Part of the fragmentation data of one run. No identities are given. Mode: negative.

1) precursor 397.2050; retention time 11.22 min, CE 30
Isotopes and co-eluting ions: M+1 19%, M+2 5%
[79.957 2, 96.960 69, 397.207 100]

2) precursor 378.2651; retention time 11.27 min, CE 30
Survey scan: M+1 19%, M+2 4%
[121.029 35, 122.059 5, 161.022 13, 202.846 5, 209.045 8, 226.056 5, 265.047 46, 309.075 41, 353.064 100]

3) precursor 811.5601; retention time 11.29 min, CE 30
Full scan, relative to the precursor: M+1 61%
[67.908 4, 405.264 100, 406.268 13]

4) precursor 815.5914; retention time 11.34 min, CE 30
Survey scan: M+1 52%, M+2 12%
[361.275 2, 407.280 100, 408.283 15]

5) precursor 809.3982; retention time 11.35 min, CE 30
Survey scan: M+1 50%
[121.029 63, 128.837 7, 138.032 8, 180.782 8, 222.242 8, 280.924 8, 313.073 29, 319.138 7, 325.702 8, 357.062 10, 401.088 100, 402.092 16, 405.263 11, 517.453 8, 772.870 13]

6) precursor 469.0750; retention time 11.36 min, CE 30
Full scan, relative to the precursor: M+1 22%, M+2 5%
[61.988 11, 64.985 3, 96.960 33, 121.029 100, 122.033 3, 181.066 5, 225.056 12, 312.746 3, 313.072 57, 314.078 3, 353.069 4, 357.062 15, 379.043 10, 401.087 99, 402.090 10, 419.511 3, 423.275 34, 469.078 14]

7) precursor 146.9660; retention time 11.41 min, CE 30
[61.988 100, 87.925 5, 90.933 2, 102.949 15, 123.947 3]

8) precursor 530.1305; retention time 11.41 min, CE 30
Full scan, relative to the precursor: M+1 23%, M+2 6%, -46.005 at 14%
[61.988 13, 67.986 43, 84.009 100, 96.960 14, 445.257 10, 516.882 7]

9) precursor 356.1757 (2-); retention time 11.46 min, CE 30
[67.990 13, 75.009 17, 85.030 10, 95.013 3, 97.438 6, 113.024 5, 121.029 5, 129.018 2, 189.308 2, 203.324 2, 268.152 2, 347.171 3, 356.175 100, 536.314 4, 537.328 16, 538.327 7, 637.345 3, 638.351 2]

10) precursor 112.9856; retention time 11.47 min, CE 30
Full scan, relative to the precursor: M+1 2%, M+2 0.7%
[52.704 89, 55.018 91, 107.325 100]

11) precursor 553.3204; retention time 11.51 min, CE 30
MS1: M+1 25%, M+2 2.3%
[61.988 7, 69.889 1, 96.960 3, 549.219 2, 553.321 100]

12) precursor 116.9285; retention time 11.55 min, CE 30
[53.967 23, 68.030 40, 68.034 100]

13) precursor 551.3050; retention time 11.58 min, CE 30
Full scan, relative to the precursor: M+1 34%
[68.006 1, 68.010 1, 96.960 3, 137.827 1, 389.255 1, 551.305 100]

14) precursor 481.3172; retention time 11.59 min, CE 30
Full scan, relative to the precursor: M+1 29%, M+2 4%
[87.009 3, 89.024 5, 96.960 10, 481.323 100]

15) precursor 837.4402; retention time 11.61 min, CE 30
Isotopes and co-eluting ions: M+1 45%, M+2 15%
[71.014 11, 72.993 10, 75.009 12, 85.029 12, 113.024 21, 131.035 8, 134.939 6, 193.036 11, 222.228 6, 351.057 22, 371.293 6, 612.935 6, 627.095 6, 644.634 7, 655.073 6, 772.117 6, 772.421 8, 837.439 100]

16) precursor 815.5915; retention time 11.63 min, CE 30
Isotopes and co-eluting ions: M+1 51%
[407.280 100, 408.283 15, 815.591 4]

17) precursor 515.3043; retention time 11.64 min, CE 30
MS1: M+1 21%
[96.960 14, 98.956 3, 178.192 1, 232.779 1, 308.891 1, 314.041 1, 376.090 1, 448.276 2, 469.204 1, 515.304 100]

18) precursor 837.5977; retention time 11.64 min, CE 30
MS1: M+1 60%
[93.065 5, 363.291 2, 407.280 69, 408.283 12, 429.263 1, 447.274 2, 837.597 100]

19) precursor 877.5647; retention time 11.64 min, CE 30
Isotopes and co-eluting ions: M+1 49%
[96.960 17, 469.226 100, 470.229 19]

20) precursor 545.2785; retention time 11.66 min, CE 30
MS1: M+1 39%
[80.965 1, 96.960 7, 108.075 1, 135.830 1, 154.014 3, 370.183 1, 545.278 100]

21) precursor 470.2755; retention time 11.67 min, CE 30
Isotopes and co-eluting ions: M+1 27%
[61.988 67, 67.941 6, 96.960 100, 98.956 4]

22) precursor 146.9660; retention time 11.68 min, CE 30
[58.959 2, 61.988 100, 87.925 6, 102.949 18, 123.946 3]

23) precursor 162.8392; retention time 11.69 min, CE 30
[51.955 3, 61.988 5, 70.012 7, 147.046 3, 162.839 100]

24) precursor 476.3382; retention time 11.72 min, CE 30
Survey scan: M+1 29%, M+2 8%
[52.921 6, 52.929 5, 61.988 5, 102.056 23, 335.169 5, 408.283 100, 461.063 6, 476.339 91]

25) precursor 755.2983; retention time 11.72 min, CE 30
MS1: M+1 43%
[68.954 100, 94.087 34, 316.793 36, 416.216 51]

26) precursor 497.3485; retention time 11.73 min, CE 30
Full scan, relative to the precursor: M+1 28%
[89.024 56, 92.120 21, 96.960 100, 120.923 23, 416.283 21]

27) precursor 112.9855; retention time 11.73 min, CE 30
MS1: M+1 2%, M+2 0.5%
[50.940 60, 70.413 59, 70.417 84, 73.920 71, 97.440 100]

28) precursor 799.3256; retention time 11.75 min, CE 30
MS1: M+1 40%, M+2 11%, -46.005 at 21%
[67.904 100, 95.104 12, 121.029 30, 591.861 14]

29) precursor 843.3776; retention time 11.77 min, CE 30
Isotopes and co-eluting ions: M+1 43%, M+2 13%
[101.965 3, 121.030 6, 150.162 3, 353.150 3, 405.264 100, 406.267 94, 407.271 16, 441.072 3, 613.987 3, 772.154 3]

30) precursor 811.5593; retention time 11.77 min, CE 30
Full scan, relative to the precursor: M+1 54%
[405.264 100, 406.267 14]

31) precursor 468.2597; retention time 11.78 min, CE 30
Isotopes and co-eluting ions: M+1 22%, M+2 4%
[61.988 100, 96.960 3]

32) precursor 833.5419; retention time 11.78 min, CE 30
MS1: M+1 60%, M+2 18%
[289.218 2, 343.267 3, 361.275 2, 379.286 3, 405.264 84, 405.319 2, 406.267 14, 425.232 3, 427.218 9, 445.260 3, 833.542 100]

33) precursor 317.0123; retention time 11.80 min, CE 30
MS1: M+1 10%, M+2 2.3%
[67.895 4, 96.960 1, 179.988 1, 195.983 1, 211.040 1, 227.035 1, 237.019 1, 255.029 1, 273.021 1, 317.012 100]

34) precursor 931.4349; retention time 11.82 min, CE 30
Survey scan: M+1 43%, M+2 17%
[67.919 100, 80.992 13, 126.827 16, 165.925 13, 168.151 13, 195.924 14, 441.800 15, 496.997 14, 772.856 20, 842.712 15]

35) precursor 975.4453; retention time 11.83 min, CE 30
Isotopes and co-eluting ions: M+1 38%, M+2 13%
[72.017 15, 96.383 16, 97.435 45, 97.442 100, 117.341 15, 155.387 18, 279.490 18, 290.689 22, 772.566 21]

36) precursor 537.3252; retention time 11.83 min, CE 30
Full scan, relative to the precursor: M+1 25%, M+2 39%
[67.886 10, 67.890 6, 96.960 5, 113.924 2, 118.125 2, 142.052 2, 145.050 2, 519.336 4, 537.330 100]

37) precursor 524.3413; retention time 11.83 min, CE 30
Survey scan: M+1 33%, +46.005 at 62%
[61.988 5, 96.960 14, 152.996 6, 205.976 4, 222.905 5, 250.062 4, 437.310 80, 438.316 5, 524.342 100]

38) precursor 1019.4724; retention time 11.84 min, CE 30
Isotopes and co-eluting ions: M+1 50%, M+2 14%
[157.931 71, 204.894 62, 290.341 65, 341.861 80, 772.651 100]

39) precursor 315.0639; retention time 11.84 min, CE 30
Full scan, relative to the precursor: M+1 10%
[68.031 33, 121.030 8, 131.030 14, 147.025 7, 151.036 58, 155.013 8, 165.019 29, 165.034 7, 167.032 7, 171.043 7, 175.020 54, 195.026 98, 215.032 100, 235.039 84, 236.041 6, 255.045 54, 275.051 63, 297.207 8]

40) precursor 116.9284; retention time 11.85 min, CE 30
[56.286 40, 69.567 100, 102.229 46, 111.556 43]

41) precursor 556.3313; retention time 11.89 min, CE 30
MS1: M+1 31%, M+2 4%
[61.988 2, 79.957 2, 325.981 2, 432.176 1, 441.082 1, 535.051 2, 542.773 2, 556.332 100]

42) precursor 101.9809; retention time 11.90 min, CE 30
[50.262 10, 64.902 10, 67.199 9, 67.846 100, 88.621 10, 90.666 10, 97.437 39, 97.444 15]

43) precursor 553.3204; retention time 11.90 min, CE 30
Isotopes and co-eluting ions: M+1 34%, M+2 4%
[68.022 4, 68.026 2, 79.957 2, 88.016 1, 96.960 5, 180.067 1, 553.322 100]

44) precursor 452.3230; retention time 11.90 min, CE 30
[309.207 4, 362.291 4, 388.257 2, 405.264 4, 406.268 100, 407.279 28, 425.290 3, 452.323 3]

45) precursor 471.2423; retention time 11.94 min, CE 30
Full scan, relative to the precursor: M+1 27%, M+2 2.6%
[96.960 50, 471.242 100]

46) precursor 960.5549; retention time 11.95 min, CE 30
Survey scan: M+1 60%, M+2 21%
[96.960 10, 471.242 100, 472.245 13, 551.200 4, 943.527 13, 944.532 4]

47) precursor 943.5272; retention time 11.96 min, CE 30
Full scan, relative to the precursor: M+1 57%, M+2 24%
[96.960 14, 471.242 100, 472.245 16, 551.199 3]

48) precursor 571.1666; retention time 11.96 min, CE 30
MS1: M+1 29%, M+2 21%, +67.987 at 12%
[79.957 3, 96.960 9, 115.921 4, 116.928 20, 152.895 18, 180.890 26, 473.194 2, 491.208 5, 503.338 3, 525.161 100, 526.165 11, 543.174 6, 571.168 26]

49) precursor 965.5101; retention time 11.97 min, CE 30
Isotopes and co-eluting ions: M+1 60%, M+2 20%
[96.960 52, 471.242 100, 471.309 4, 472.245 19, 493.224 14, 494.230 2, 772.650 2, 965.510 88]

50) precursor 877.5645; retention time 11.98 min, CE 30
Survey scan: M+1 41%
[66.955 2, 84.964 2, 96.960 17, 187.805 2, 189.214 2, 471.242 100, 472.247 19, 479.892 3, 598.069 2]

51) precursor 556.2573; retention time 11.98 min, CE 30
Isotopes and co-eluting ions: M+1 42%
[61.988 15, 96.960 77, 124.872 7, 152.001 6, 159.882 8, 166.104 7, 199.905 7, 303.221 8, 471.242 97, 493.223 100, 494.227 8]

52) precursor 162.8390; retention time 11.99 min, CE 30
[82.980 2, 95.101 2, 119.049 2, 162.839 100]

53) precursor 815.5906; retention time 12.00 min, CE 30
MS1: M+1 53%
[67.963 5, 407.280 100, 408.283 14, 425.291 52, 426.293 8, 815.592 22]

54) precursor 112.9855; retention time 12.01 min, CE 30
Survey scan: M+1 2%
[61.147 21, 68.002 100, 68.006 64, 97.437 55, 97.443 44, 105.789 26]

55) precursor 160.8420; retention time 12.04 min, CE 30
[61.988 2, 68.986 7, 68.989 2, 73.029 6, 160.842 100]

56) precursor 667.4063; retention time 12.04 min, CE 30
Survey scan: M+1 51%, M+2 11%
[61.988 28, 87.124 22, 111.020 24, 215.983 21, 225.870 23, 335.013 24, 376.110 27, 468.202 26, 667.401 100]

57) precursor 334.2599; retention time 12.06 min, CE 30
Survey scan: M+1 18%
[59.111 83, 62.454 77, 63.318 81, 77.315 80, 173.622 86, 183.930 96, 312.108 100]

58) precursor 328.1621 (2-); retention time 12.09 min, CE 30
[67.927 3, 67.931 8, 71.014 5, 75.009 24, 85.029 13, 87.009 2, 96.960 5, 97.440 6, 113.024 5, 311.221 3, 328.162 100, 463.289 13, 464.292 3, 481.298 24, 482.304 6, 509.292 2, 535.309 2, 581.316 9]

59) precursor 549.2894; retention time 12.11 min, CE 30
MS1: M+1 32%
[55.929 2, 61.035 5, 73.029 2, 89.943 1, 91.998 1, 96.960 6, 104.126 1, 122.998 1, 180.227 2, 197.015 1, 319.381 1, 352.074 2, 503.270 3, 503.338 39, 504.341 4, 549.290 100]

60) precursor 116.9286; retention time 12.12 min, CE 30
[55.978 44, 56.098 44, 69.521 100, 74.519 45, 77.444 49, 93.350 49, 97.438 56, 110.876 45]

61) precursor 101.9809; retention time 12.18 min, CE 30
[68.190 100, 93.299 16, 97.441 42]

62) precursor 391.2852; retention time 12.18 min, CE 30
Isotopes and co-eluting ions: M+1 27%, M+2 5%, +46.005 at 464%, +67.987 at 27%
[391.178 1, 391.203 1, 391.285 100, 391.392 1]

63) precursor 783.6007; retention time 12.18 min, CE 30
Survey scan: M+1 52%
[391.285 100, 392.288 14]

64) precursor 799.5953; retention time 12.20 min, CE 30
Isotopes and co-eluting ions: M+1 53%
[407.279 100, 408.283 14]

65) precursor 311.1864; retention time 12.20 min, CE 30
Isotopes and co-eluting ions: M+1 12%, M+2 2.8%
[249.185 5, 267.196 100, 268.200 6, 275.164 6, 293.176 37, 311.189 56]

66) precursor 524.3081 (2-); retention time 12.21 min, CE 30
[78.959 17, 96.960 46, 97.439 90, 116.929 88, 116.935 17, 152.996 53, 225.741 17, 296.269 20, 312.375 14, 360.729 14, 407.279 100, 407.613 16, 524.305 50, 772.636 27]

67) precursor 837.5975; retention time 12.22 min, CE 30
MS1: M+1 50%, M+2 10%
[68.047 2, 93.065 6, 343.265 2, 363.290 3, 407.280 91, 408.283 12, 411.249 2, 429.261 11, 837.597 100]

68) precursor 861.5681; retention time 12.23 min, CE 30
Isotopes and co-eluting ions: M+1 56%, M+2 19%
[96.960 24, 453.231 100, 454.235 18]

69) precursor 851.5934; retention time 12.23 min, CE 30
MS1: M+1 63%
[95.100 4, 174.822 3, 398.769 3, 407.282 24, 443.257 100, 444.260 15, 812.324 4]

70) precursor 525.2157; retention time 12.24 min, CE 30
[80.933 7, 96.960 22, 109.047 6, 116.928 100, 117.019 7, 187.961 7, 334.032 7, 362.789 7, 384.802 7, 407.280 9, 507.329 10]

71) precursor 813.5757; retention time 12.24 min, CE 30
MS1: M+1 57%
[361.275 2, 405.264 100, 406.268 13, 407.280 25, 408.283 3, 813.575 7]

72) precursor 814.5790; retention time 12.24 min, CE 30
[407.280 100]

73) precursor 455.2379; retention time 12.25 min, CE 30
[96.960 16, 98.956 19, 98.964 3, 407.280 9, 408.283 8, 409.286 100, 410.289 4, 455.232 48]

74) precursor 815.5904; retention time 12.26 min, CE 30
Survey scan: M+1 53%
[407.280 100, 408.283 15, 815.591 8]

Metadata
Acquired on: Thermo Scientific Q Exactive Plus
